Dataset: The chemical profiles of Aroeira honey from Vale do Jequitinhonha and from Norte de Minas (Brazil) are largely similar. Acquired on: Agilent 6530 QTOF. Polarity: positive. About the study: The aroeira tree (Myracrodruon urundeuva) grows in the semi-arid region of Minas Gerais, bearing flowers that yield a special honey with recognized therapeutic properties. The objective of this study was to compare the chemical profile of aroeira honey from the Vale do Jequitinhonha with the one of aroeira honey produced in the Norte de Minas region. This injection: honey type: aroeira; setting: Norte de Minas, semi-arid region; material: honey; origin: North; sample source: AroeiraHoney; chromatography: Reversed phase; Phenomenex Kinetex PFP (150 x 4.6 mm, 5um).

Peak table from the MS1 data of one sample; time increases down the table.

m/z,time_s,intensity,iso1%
261.129,721,1.3e3,-
238.141,721,1.1e3,-
261.045,721,1.0e3,-
223.062,721,9.7e2,-
625.303,722,1.4e3,-
281.172,722,1.3e3,-
319.116,722,1.0e3,-
263.127,722,1.0e3,-
209.115,723,1.1e3,-
299.083,723,1.0e3,-
126.970,724,2.3e3,-
140.962,724,1.5e3,-
135.084,724,9.9e2,-
145.954,724,9.9e2,-
101.965,724,8.5e2,-
137.059,724,1.1e3,-
113.964,725,2.6e3,-
143.960,725,2.5e3,-
111.010,725,2.0e3,-
143.002,725,1.9e3,-
103.076,725,1.3e3,-
198.150,725,1.1e3,-
165.090,725,1.0e3,-
177.958,725,1.0e3,-
151.036,726,2.4e3,-
160.077,726,2.1e3,-
127.038,726,1.8e3,-
112.007,726,1.8e3,-
197.080,726,1.6e3,-
184.986,726,1.2e3,-
139.040,726,1.2e3,-
128.143,726,1.2e3,-
148.042,726,1.0e3,-
207.100,726,9.7e2,-
158.005,726,9.6e2,-
117.110,726,8.9e2,-
120.082,726,8.8e2,-
205.086,727,2.1e3,-
115.958,727,1.9e3,-
185.042,727,1.8e3,-
138.090,727,1.7e3,-
381.144,727,1.5e3,-
345.157,727,1.4e3,-
233.081,727,1.3e3,-
137.134,727,1.2e3,-
253.142,727,8.6e2,-
128.987,728,3.0e3,-
